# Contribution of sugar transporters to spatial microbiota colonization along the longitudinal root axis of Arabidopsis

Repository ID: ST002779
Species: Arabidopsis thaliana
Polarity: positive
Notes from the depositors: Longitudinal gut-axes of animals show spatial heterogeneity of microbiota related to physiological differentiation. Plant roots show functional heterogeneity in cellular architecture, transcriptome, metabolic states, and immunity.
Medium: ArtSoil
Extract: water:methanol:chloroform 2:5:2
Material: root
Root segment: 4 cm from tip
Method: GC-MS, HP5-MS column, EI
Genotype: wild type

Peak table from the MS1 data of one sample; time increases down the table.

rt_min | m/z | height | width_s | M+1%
8.97 | 359.041 | 3.7e3 | 2 | -
8.97 | 323.018 | 3.1e3 | 1 | -
9.01 | 130.072 | 4.1e3 | 14 | -
9.01 | 281.139 | 2.7e4 | 1 | 19
9.01 | 134.048 | 2.4e4 | 2 | -
9.01 | 184.047 | 2.1e4 | 2 | 12
9.01 | 112.058 | 1.7e4 | 1 | 12
9.01 | 224.116 | 1.6e4 | 1 | 16
9.01 | 78.026 | 1.3e4 | 1 | -
9.01 | 90.037 | 1.2e4 | 1 | -
9.01 | 71.088 | 1.0e4 | 1 | 8
9.01 | 110.025 | 1.0e4 | 2 | -
9.01 | 74.050 | 9.4e3 | 2 | -
9.01 | 267.123 | 9.3e3 | 2 | 18
9.01 | 60.027 | 7.4e3 | 2 | -
9.01 | 132.066 | 6.9e3 | 1 | -
9.01 | 85.104 | 6.3e3 | 2 | -
9.01 | 108.029 | 6.1e3 | 1 | -
9.01 | 223.108 | 4.4e3 | 1 | -
9.01 | 69.071 | 4.0e3 | 3 | -
9.01 | 63.009 | 3.5e3 | 2 | -
9.01 | 83.075 | 3.4e3 | 1 | -
9.01 | 185.116 | 3.3e3 | 2 | -
9.01 | 254.123 | 3.3e3 | 2 | -
9.02 | 180.054 | 1.1e4 | 2 | 12
9.03 | 136.062 | 5.2e3 | 1 | 14
9.08 | 184.081 | 4.4e3 | 1 | -
9.09 | 78.031 | 7.4e3 | 137 | -
9.09 | 341.030 | 4.8e3 | 2 | 36
9.11 | 71.088 | 4.0e3 | 2 | -
9.14 | 100.060 | 4.3e3 | 2 | -
9.14 | 227.090 | 1.5e4 | 1 | 14
9.14 | 100.062 | 4.9e3 | 2 | -
9.14 | 186.062 | 3.5e3 | 1 | -
9.14 | 202.078 | 3.8e3 | 2 | -
9.15 | 117.040 | 3.6e3 | 2 | -
9.16 | 189.083 | 1.7e4 | 1 | -
9.16 | 292.145 | 1.5e4 | 1 | 30
9.16 | 74.050 | 5.4e3 | 3 | -
9.16 | 190.086 | 4.4e3 | 1 | -
9.16 | 205.114 | 4.2e3 | 1 | 20
9.16 | 133.051 | 4.1e3 | 2 | -
9.16 | 133.019 | 3.5e3 | 2 | -
9.16 | 307.133 | 3.0e3 | 1 | -
9.16 | 293.146 | 4.0e3 | 2 | -
9.16 | 103.059 | 3.5e3 | 2 | -
9.18 | 341.030 | 6.1e3 | 2 | 29
9.19 | 184.048 | 1.8e4 | 2 | 9
9.19 | 134.048 | 1.4e4 | 2 | 12
9.19 | 285.116 | 7.7e3 | 1 | 21
9.19 | 174.119 | 3.2e3 | 2 | -
9.20 | 130.073 | 3.3e3 | 13 | -
9.22 | 255.108 | 9.1e3 | 2 | -
9.22 | 241.091 | 1.5e4 | 1 | 25
9.22 | 255.107 | 1.1e4 | 1 | -
9.22 | 99.030 | 9.3e3 | 1 | -
9.22 | 256.113 | 6.6e3 | 1 | -
9.25 | 147.179 | 3.8e3 | 29 | -
9.25 | 143.057 | 6.8e3 | 1 | 16
9.25 | 133.020 | 3.5e3 | 2 | -
9.26 | 341.033 | 3.5e3 | 2 | 35
9.33 | 221.092 | 2.0e4 | 2 | 24
9.33 | 281.062 | 1.1e4 | 2 | 31
9.33 | 267.009 | 9.7e3 | 2 | -
9.33 | 443.157 | 9.3e3 | 1 | 45
9.33 | 355.083 | 9.0e3 | 2 | 38
9.34 | 217.115 | 5.6e3 | 1 | 19
9.34 | 184.049 | 3.2e3 | 2 | -
9.38 | 129.041 | 2.2e4 | 1 | -
9.38 | 131.054 | 1.6e4 | 1 | -
9.38 | 74.050 | 6.4e3 | 2 | -
9.38 | 61.013 | 5.2e3 | 2 | -
9.38 | 132.062 | 5.0e3 | 1 | -
9.38 | 81.072 | 1.1e4 | 2 | -
9.38 | 67.056 | 9.2e3 | 1 | -
9.38 | 71.086 | 6.4e3 | 2 | -
9.38 | 85.065 | 3.7e3 | 1 | -
9.38 | 109.105 | 2.6e4 | 1 | -
9.38 | 129.131 | 2.4e4 | 1 | 10
9.38 | 111.120 | 2.2e4 | 1 | 10
9.38 | 72.059 | 2.0e4 | 1 | -
9.38 | 71.051 | 1.2e4 | 1 | -
9.38 | 83.088 | 9.9e3 | 1 | -
9.38 | 95.089 | 8.7e3 | 2 | -
9.38 | 113.100 | 6.7e3 | 1 | -
9.38 | 110.111 | 5.9e3 | 1 | -
9.38 | 84.095 | 5.3e3 | 1 | -
9.38 | 85.103 | 4.4e3 | 1 | -
9.38 | 82.080 | 4.1e3 | 1 | -
9.42 | 241.091 | 6.3e3 | 1 | 24
9.42 | 87.047 | 4.3e3 | 2 | -
9.42 | 207.040 | 2.2e4 | 2 | 21
9.42 | 343.031 | 1.0e4 | 1 | 25
9.42 | 192.990 | 5.5e3 | 1 | 19
9.42 | 191.008 | 4.0e3 | 1 | 20
9.43 | 133.023 | 3.2e3 | 1 | -
9.47 | 189.094 | 1.3e4 | 1 | -
9.47 | 306.149 | 1.2e4 | 1 | 33
9.47 | 132.088 | 1.2e4 | 1 | -
9.47 | 131.040 | 1.0e4 | 2 | -
9.47 | 114.077 | 6.2e3 | 1 | -
9.47 | 190.096 | 5.6e3 | 1 | -
9.47 | 100.025 | 5.4e3 | 2 | -
9.47 | 163.102 | 4.2e3 | 1 | 18
9.47 | 144.055 | 3.4e3 | 1 | -
9.47 | 103.021 | 3.0e3 | 2 | -
9.48 | 116.056 | 2.8e4 | 1 | -
9.48 | 278.153 | 2.3e4 | 1 | 28
9.48 | 216.095 | 8.9e3 | 1 | -
9.48 | 133.043 | 8.2e3 | 2 | -
9.48 | 117.046 | 6.1e3 | 2 | -
9.48 | 132.036 | 5.5e3 | 1 | -
9.48 | 190.094 | 5.3e3 | 2 | -
9.48 | 103.059 | 3.4e3 | 2 | -
9.52 | 221.092 | 6.2e3 | 2 | 23
9.52 | 281.062 | 3.3e3 | 2 | -
9.53 | 184.046 | 4.5e3 | 2 | -
9.59 | 141.089 | 1.4e4 | 1 | 12
9.68 | 240.096 | 3.2e3 | 2 | 28
9.69 | 221.092 | 1.4e4 | 2 | -
9.69 | 281.062 | 5.8e3 | 2 | -
9.69 | 355.083 | 4.0e3 | 2 | 37
9.69 | 233.146 | 4.0e3 | 2 | -
9.69 | 443.157 | 3.2e3 | 2 | -
9.69 | 117.077 | 1.9e4 | 2 | -
9.69 | 306.161 | 1.8e4 | 2 | 31
9.69 | 143.093 | 7.5e3 | 2 | -
9.69 | 234.121 | 6.6e3 | 2 | -
9.69 | 116.068 | 5.3e3 | 2 | -
9.69 | 233.148 | 4.8e3 | 2 | -
9.69 | 267.009 | 4.3e3 | 2 | 24
9.69 | 147.179 | 3.6e3 | 17 | -
9.69 | 222.092 | 3.4e3 | 2 | -
9.69 | 133.020 | 3.3e3 | 1 | -
9.77 | 133.046 | 8.1e3 | 2 | -
9.77 | 294.164 | 4.5e3 | 1 | 18
9.77 | 220.124 | 2.4e4 | 2 | -
9.77 | 128.094 | 2.0e4 | 1 | -
9.77 | 100.061 | 1.7e4 | 1 | -
9.77 | 202.115 | 1.6e4 | 1 | -
9.77 | 129.068 | 1.3e4 | 1 | -
9.77 | 293.164 | 1.3e4 | 1 | -
9.77 | 130.072 | 1.3e4 | 2 | -
9.77 | 131.047 | 1.2e4 | 2 | -
9.77 | 221.114 | 1.1e4 | 1 | -
9.77 | 203.096 | 1.1e4 | 1 | -
9.77 | 86.045 | 1.1e4 | 2 | -
9.77 | 320.164 | 9.3e3 | 1 | 29
9.77 | 132.040 | 8.3e3 | 2 | -
9.77 | 204.098 | 4.2e3 | 1 | -
9.77 | 114.076 | 4.0e3 | 2 | -
9.77 | 230.112 | 3.8e3 | 2 | -
9.77 | 72.041 | 3.2e3 | 2 | -
9.77 | 159.094 | 3.2e3 | 1 | -
9.78 | 70.079 | 3.5e3 | 2 | -
9.78 | 71.088 | 1.7e4 | 1 | 8
9.78 | 85.104 | 9.7e3 | 2 | -
9.78 | 69.072 | 4.0e3 | 2 | -
9.81 | 142.109 | 4.7e3 | 1 | 15
9.82 | 174.100 | 3.4e3 | 2 | -
9.87 | 261.107 | 5.8e3 | 1 | 26
9.87 | 130.079 | 4.5e3 | 1 | -
9.87 | 149.059 | 2.0e4 | 2 | -
9.87 | 157.110 | 1.2e4 | 2 | -
9.87 | 129.076 | 6.3e3 | 2 | -
9.87 | 155.094 | 5.9e3 | 1 | 17
9.87 | 133.052 | 5.8e3 | 1 | -
9.87 | 158.088 | 5.2e3 | 2 | -
9.87 | 103.060 | 3.7e3 | 2 | -
9.87 | 170.118 | 3.6e3 | 2 | -
9.87 | 171.125 | 3.1e3 | 2 | -
9.87 | 267.009 | 2.7e4 | 2 | 26
9.87 | 355.083 | 2.3e4 | 2 | 33
9.87 | 443.157 | 1.5e4 | 2 | 42
9.87 | 133.045 | 5.5e3 | 2 | -
9.87 | 339.050 | 3.9e3 | 2 | -
9.87 | 323.019 | 3.0e3 | 2 | -
9.94 | 154.110 | 5.0e3 | 2 | 17
10.02 | 229.090 | 3.2e3 | 1 | 26
10.02 | 103.060 | 3.3e3 | 2 | -
10.05 | 235.108 | 9.1e3 | 2 | -
10.05 | 236.115 | 8.6e3 | 1 | 19
10.05 | 136.042 | 4.0e3 | 2 | -
10.05 | 293.140 | 4.0e3 | 2 | 20
10.05 | 184.047 | 3.4e3 | 3 | 15
10.07 | 373.104 | 1.5e4 | 2 | 31
10.09 | 130.038 | 2.1e4 | 2 | -
10.09 | 116.093 | 1.5e4 | 2 | -
10.09 | 61.013 | 4.7e3 | 2 | 10
10.09 | 234.107 | 4.1e3 | 2 | -
10.09 | 131.040 | 9.7e3 | 2 | -
10.09 | 117.041 | 9.1e3 | 2 | -
10.09 | 245.075 | 6.1e3 | 2 | 24
10.09 | 100.061 | 3.3e3 | 2 | -
10.10 | 147.179 | 4.0e3 | 37 | -
10.14 | 228.074 | 1.2e4 | 2 | 16
10.14 | 211.009 | 4.2e3 | 2 | 15
10.14 | 110.025 | 3.6e3 | 2 | 14
10.14 | 217.114 | 3.2e3 | 2 | -
10.15 | 184.047 | 3.2e3 | 2 | -
